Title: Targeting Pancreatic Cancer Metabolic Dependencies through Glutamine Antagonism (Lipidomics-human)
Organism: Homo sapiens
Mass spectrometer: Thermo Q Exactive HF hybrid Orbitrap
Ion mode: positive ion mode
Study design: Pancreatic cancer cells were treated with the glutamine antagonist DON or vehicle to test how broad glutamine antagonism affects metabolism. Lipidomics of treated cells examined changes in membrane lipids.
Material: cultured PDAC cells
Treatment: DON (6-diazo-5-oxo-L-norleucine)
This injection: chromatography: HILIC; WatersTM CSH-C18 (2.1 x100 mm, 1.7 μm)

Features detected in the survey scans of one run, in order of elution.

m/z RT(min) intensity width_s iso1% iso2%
203.9557 8.60 2.2e4 30 - -
152.0568 8.67 1.8e5 15 - -
284.1965 8.67 4.0e4 66 - -
174.0389 8.67 2.9e4 12 - -
217.1183 8.70 1.1e5 18 - -
121.4651 8.70 5.4e4 11 - -
203.2753 8.70 3.4e4 41 - -
335.0130 8.70 2.2e4 10 - -
232.0929 8.72 1.8e5 15 - -
212.1502 8.72 1.2e5 23 - -
77.7642 8.72 6.3e4 13 - -
77.7415 8.72 5.9e4 11 - -
100.0399 8.72 4.3e4 22 - -
184.1810 8.72 4.2e4 27 - -
295.0212 8.72 3.2e4 15 - -
106.0867 8.72 2.6e4 58 - -
103.0396 8.72 2.5e4 49 - -
127.0504 8.74 1.5e5 17 - -
189.0248 8.74 1.4e5 17 - -
103.0316 8.74 1.1e5 5 - -
314.0655 8.74 1.0e5 16 16 -
129.1025 8.74 7.5e4 17 - -
121.4668 8.74 7.4e4 8 - -
313.0314 8.74 5.7e4 15 - -
151.0966 8.74 5.5e4 59 - -
84.0451 8.74 5.1e4 19 - -
265.0103 8.74 4.8e4 11 - -
254.0752 8.74 4.1e4 15 - -
130.0500 8.74 3.4e4 16 - -
529.1058 8.74 3.3e4 11 - -
143.0397 8.74 2.9e4 32 - -
339.1586 8.74 2.8e4 14 - -
551.0881 8.74 2.5e4 8 - -
140.0213 8.74 2.5e4 74 - -
214.1801 8.74 2.4e4 54 - -
229.1549 8.74 2.3e4 28 - -
277.1510 8.74 2.2e4 12 - -
384.1235 8.76 1.7e5 14 - -
148.0970 8.76 5.6e4 17 - -
281.1471 8.76 4.6e4 16 - -
383.1271 8.76 3.5e4 17 - -
366.1865 8.76 2.8e4 15 - -
165.9825 8.76 2.7e4 28 - -
156.1385 8.76 2.2e4 15 - -
103.0321 8.79 1.3e5 16 - -
77.7421 8.79 5.9e4 8 - -
174.0763 8.79 5.5e4 13 - -
127.1232 8.79 5.0e4 23 - -
240.1079 8.79 3.8e4 33 - -
256.1750 8.79 3.6e4 26 - -
214.0824 8.79 3.4e4 15 - -
284.1337 8.79 3.2e4 27 - -
85.0291 8.79 3.0e4 16 - -
139.1231 8.79 2.6e4 33 - -
217.1074 8.79 2.5e4 15 - -
199.0715 8.79 2.2e4 13 - -
84.0815 8.81 1.7e5 28 - -
96.0450 8.81 7.8e4 19 - -
99.0558 8.81 7.0e4 15 - -
74.0721 8.81 6.4e4 7 - -
280.2368 8.81 6.1e4 9 - -
132.0657 8.81 6.1e4 12 - -
104.0477 8.81 5.3e4 16 - -
224.0343 8.81 5.2e4 20 - -
77.7755 8.81 5.0e4 15 - -
198.0633 8.81 4.2e4 17 - -
145.0138 8.81 3.0e4 42 - -
499.1446 8.81 2.7e4 15 - -
477.1628 8.81 2.7e4 12 - -
213.0939 8.81 2.7e4 16 - -
275.1459 8.81 2.5e4 41 - -
183.0077 8.81 2.3e4 17 - -
507.1234 8.83 1.1e5 11 - -
77.7647 8.83 8.6e4 11 - -
77.7422 8.83 8.3e4 14 - -
280.2341 8.83 7.4e4 16 - -
361.0473 8.83 6.7e4 22 - -
77.7755 8.83 5.8e4 7 - -
265.1447 8.83 5.1e4 15 - -
338.0694 8.83 4.9e4 15 - -
213.1232 8.83 4.7e4 30 - -
209.2012 8.83 4.7e4 39 - -
261.0888 8.83 4.3e4 16 - -
109.0765 8.83 4.3e4 14 - -
258.1518 8.83 3.9e4 14 - -
204.2203 8.83 3.6e4 93 - -
200.0555 8.83 3.4e4 13 - -
390.0815 8.83 3.0e4 13 - -
513.1407 8.83 2.7e4 13 - -
150.0763 8.83 2.5e4 8 - -
139.0504 8.83 2.3e4 15 - -
267.1425 8.83 2.2e4 19 - -
144.1021 8.83 2.2e4 11 - -
253.1475 8.83 2.2e4 17 - -
371.1080 8.86 1.5e5 12 32 -
121.4675 8.86 1.2e5 10 - -
114.0553 8.86 8.8e4 17 - -
456.1443 8.86 6.8e4 13 - -
206.1025 8.86 6.2e4 16 - -
280.0671 8.86 5.8e4 16 - -
